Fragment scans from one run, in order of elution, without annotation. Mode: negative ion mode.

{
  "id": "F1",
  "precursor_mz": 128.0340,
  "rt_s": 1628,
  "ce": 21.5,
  "peaks": [[53.9924, 14], [54.6247, 14], [70.6680, 100], [70.7471, 14], [81.7804, 15], [92.2853, 20], [94.4707, 18], [128.0338, 82]]
}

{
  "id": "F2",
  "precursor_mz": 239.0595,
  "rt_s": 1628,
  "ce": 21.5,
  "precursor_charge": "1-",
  "peaks": [[71.0261, 25], [71.0302, 22], [189.0645, 9], [195.1386, 47], [206.9415, 17], [207.8794, 8], [223.0278, 100]]
}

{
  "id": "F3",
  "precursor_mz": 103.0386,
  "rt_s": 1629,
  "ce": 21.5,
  "peaks": [[53.0091, 7], [57.0331, 100], [59.0486, 20], [61.9867, 11], [103.0384, 26]]
}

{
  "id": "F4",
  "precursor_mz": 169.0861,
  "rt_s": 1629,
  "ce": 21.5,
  "peaks": [[71.0484, 7], [75.9704, 5], [92.9311, 4], [115.9623, 6], [123.0794, 6], [125.0958, 100], [134.0519, 5], [169.0862, 44]]
}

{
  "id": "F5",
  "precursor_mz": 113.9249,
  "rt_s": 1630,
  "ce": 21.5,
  "peaks": [[57.0330, 3], [59.0487, 4], [68.9942, 100], [69.9976, 92], [97.9300, 3], [113.9249, 32]]
}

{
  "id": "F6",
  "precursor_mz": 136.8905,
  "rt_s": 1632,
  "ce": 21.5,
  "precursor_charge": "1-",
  "peaks": [[93.0331, 12], [93.0441, 8], [136.8905, 100]]
}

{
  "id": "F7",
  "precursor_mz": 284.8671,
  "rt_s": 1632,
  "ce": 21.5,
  "peaks": [[112.9842, 26], [131.0246, 4], [142.0964, 5], [158.8899, 12], [252.8772, 100], [255.8399, 4]]
}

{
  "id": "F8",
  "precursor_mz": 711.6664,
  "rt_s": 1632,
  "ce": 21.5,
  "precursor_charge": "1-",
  "peaks": [[68.9280, 2], [79.0758, 5], [93.1311, 2], [212.8090, 2], [278.8548, 2], [300.0508, 2], [433.5103, 2], [551.8577, 2], [623.9396, 2], [711.6661, 100]]
}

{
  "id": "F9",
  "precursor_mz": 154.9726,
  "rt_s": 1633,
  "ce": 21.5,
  "peaks": [[58.9899, 13], [60.9856, 26], [68.9942, 21], [101.0372, 2], [111.0802, 3], [112.9843, 100], [154.9735, 2]]
}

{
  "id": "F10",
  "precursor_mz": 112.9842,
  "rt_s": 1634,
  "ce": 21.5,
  "peaks": [[68.9942, 100], [112.9842, 9]]
}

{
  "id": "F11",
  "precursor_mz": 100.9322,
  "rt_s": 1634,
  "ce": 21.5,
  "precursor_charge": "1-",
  "peaks": [[99.9243, 32], [100.9031, 2], [100.9245, 41], [100.9321, 100], [100.9445, 36]]
}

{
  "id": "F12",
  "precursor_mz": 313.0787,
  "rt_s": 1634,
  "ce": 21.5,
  "peaks": [[75.0072, 15], [91.0206, 100], [101.1282, 3], [163.8390, 6], [297.0486, 7]]
}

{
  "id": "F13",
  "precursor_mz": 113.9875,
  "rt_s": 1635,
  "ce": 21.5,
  "peaks": [[59.0485, 2], [68.9942, 100], [69.9976, 71], [97.9296, 3], [113.9876, 17]]
}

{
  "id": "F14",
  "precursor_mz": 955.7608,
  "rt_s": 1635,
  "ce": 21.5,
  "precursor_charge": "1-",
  "peaks": [[71.0519, 100], [86.9890, 17], [223.2267, 21], [298.3148, 21], [353.3421, 60], [366.8158, 22], [426.2038, 22], [589.1204, 26], [783.8902, 23]]
}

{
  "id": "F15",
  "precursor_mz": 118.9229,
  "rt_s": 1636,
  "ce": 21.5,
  "peaks": [[100.9244, 13], [118.9232, 100]]
}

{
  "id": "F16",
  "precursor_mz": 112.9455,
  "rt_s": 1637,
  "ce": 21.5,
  "peaks": [[68.9942, 100]]
}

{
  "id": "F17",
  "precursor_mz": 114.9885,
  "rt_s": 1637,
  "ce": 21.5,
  "peaks": [[68.9942, 100], [74.0384, 6], [97.9303, 15], [99.9243, 85], [114.9886, 11]]
}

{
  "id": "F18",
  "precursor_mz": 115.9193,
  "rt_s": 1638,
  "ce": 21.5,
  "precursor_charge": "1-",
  "peaks": [[99.9243, 13], [115.9193, 100]]
}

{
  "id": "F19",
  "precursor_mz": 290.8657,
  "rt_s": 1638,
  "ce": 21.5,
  "peaks": [[112.9839, 4], [164.8881, 13], [258.8758, 100]]
}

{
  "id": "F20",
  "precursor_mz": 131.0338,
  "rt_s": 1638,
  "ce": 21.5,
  "peaks": [[69.8965, 12], [85.0643, 18], [87.0436, 86], [99.9242, 35], [113.9248, 100], [131.0336, 45]]
}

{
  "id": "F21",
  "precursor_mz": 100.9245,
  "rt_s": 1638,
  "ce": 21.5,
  "peaks": [[68.9258, 3], [71.0251, 3], [71.0288, 15], [71.0322, 6], [100.9245, 100]]
}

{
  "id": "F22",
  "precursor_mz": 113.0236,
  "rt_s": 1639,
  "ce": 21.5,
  "peaks": [[68.9942, 100]]
}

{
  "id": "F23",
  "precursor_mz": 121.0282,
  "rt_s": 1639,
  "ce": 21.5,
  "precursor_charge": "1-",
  "peaks": [[70.0671, 10], [70.0713, 18], [94.0284, 5], [121.0282, 100]]
}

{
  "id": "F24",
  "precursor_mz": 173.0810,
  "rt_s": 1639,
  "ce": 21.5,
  "peaks": [[59.0125, 7], [61.9867, 12], [78.9533, 9], [111.0801, 47], [124.9635, 7], [129.8778, 26], [173.0809, 100]]
}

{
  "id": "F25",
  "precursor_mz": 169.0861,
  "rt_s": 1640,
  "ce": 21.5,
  "peaks": [[55.0174, 5], [70.9688, 7], [70.9730, 16], [71.0486, 6], [83.0486, 5], [112.0593, 4], [125.0957, 100], [169.0860, 37]]
}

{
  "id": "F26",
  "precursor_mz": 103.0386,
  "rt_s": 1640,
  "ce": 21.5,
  "peaks": [[57.0331, 100], [59.0486, 26], [61.9869, 11], [103.0384, 22]]
}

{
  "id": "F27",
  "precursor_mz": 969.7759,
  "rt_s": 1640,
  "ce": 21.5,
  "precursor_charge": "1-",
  "peaks": [[71.0283, 100], [71.0324, 61], [127.0878, 24], [251.0523, 22], [271.3069, 22], [321.8936, 26], [375.6594, 24], [465.1220, 27], [482.5707, 25], [597.4966, 26], [734.6018, 30], [776.2189, 31]]
}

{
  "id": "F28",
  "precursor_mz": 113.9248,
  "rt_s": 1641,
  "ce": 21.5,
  "peaks": [[59.0487, 3], [68.9943, 100], [69.9976, 87], [76.9039, 2], [97.9300, 5], [113.9248, 36]]
}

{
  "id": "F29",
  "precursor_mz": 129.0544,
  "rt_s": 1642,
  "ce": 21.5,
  "peaks": [[71.0198, 23], [71.0273, 100], [71.0311, 68], [85.0278, 44]]
}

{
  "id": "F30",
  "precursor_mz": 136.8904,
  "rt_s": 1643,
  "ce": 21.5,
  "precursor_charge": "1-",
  "peaks": [[64.9384, 2], [79.1037, 2], [93.0331, 14], [93.0444, 9], [136.8906, 100]]
}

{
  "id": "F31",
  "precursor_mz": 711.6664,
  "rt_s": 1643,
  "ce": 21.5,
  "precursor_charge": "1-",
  "peaks": [[79.0759, 6], [86.1180, 2], [94.8817, 2], [126.8976, 2], [151.9543, 2], [320.6654, 2], [667.6826, 4], [711.6668, 100]]
}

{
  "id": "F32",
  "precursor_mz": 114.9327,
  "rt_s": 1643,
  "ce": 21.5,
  "peaks": [[68.9942, 93], [97.9299, 12], [99.9242, 50], [114.9327, 100]]
}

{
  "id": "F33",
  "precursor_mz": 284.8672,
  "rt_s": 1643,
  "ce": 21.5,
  "peaks": [[50.9548, 6], [71.0224, 6], [71.0296, 24], [71.0329, 7], [112.9841, 15], [148.0015, 5], [158.8894, 10], [160.0256, 6], [164.9386, 6], [223.0289, 7], [252.8771, 100]]
}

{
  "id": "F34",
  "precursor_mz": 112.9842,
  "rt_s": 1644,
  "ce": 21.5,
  "peaks": [[68.9942, 100], [112.9842, 10]]
}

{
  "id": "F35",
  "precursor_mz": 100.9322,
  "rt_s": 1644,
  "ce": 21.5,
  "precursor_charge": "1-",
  "peaks": [[99.9243, 38], [100.9245, 37], [100.9321, 100], [100.9446, 35], [100.9666, 3]]
}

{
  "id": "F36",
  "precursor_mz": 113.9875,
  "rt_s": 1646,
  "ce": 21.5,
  "peaks": [[59.0486, 3], [68.9942, 100], [69.9976, 83], [70.9526, 5], [70.9566, 3], [97.9297, 4], [113.9877, 17]]
}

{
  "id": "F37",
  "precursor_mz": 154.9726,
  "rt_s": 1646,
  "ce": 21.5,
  "peaks": [[58.9900, 12], [60.9856, 25], [68.9943, 18], [112.9842, 100], [154.9725, 3]]
}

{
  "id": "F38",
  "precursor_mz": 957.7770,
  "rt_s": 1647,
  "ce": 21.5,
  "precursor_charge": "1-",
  "peaks": [[85.0033, 90], [126.0975, 80], [390.4326, 100], [626.7119, 95], [776.6818, 97]]
}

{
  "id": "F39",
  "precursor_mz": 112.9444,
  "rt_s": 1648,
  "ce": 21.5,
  "peaks": [[68.9942, 100]]
}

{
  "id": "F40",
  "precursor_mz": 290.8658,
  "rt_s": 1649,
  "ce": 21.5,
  "peaks": [[50.0782, 2], [70.9188, 14], [105.0885, 2], [112.9842, 7], [159.1570, 2], [164.8883, 8], [209.9558, 2], [248.8950, 2], [258.8758, 100]]
}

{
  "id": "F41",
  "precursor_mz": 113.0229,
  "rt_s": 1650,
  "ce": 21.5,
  "peaks": [[68.9942, 100]]
}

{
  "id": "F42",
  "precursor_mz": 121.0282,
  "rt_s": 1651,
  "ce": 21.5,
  "peaks": [[54.1945, 4], [60.1151, 3], [68.0268, 3], [70.6679, 19], [83.3738, 3], [108.4683, 3], [121.0282, 100]]
}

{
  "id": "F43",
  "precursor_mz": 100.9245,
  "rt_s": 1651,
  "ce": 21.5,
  "peaks": [[50.0594, 4], [69.9454, 34], [100.9245, 100]]
}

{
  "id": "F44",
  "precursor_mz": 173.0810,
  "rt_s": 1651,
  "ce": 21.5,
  "peaks": [[61.9867, 17], [62.9610, 8], [111.0800, 55], [112.9844, 13], [129.8777, 42], [173.0811, 100]]
}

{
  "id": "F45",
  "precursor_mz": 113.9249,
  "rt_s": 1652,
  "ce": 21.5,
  "peaks": [[57.0330, 3], [59.0486, 5], [68.9942, 100], [69.9976, 92], [97.9300, 3], [113.9249, 28]]
}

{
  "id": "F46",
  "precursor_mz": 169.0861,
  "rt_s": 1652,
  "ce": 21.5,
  "peaks": [[70.9691, 12], [70.9733, 16], [71.0487, 7], [123.0802, 6], [125.0595, 6], [125.0958, 100], [169.0865, 38]]
}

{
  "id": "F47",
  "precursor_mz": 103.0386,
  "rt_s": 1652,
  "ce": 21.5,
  "peaks": [[57.0331, 100], [59.0486, 30], [61.9867, 14], [80.0419, 8], [103.0385, 21]]
}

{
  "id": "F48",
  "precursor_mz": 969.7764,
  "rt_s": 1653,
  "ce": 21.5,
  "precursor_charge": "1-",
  "peaks": [[73.9783, 79], [74.9194, 86], [678.1038, 100], [792.3668, 82], [900.4782, 91], [919.3558, 84]]
}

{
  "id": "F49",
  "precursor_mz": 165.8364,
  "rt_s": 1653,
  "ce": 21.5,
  "peaks": [[61.1468, 5], [69.1315, 5], [70.2210, 32], [70.2252, 11], [79.1637, 5], [139.3999, 5], [142.4902, 5], [165.8364, 100]]
}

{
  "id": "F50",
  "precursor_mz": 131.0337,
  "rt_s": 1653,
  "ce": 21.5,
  "peaks": [[85.0643, 56], [85.9653, 19], [87.0435, 83], [99.9246, 58], [113.9251, 100], [113.9318, 18], [131.0335, 48]]
}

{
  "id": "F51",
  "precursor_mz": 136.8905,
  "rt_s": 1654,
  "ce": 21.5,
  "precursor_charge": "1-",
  "peaks": [[93.0330, 11], [93.0444, 7], [136.8905, 100]]
}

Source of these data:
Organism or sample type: Solanum lycopersicum
MS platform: Thermo Q Exactive Plus Orbitrap
Treatment: control (no waterlogging)
Method: C30 reversed phase, negative mode
Extract: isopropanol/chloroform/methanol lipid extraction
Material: roots
Strain: Moneymaker
Sample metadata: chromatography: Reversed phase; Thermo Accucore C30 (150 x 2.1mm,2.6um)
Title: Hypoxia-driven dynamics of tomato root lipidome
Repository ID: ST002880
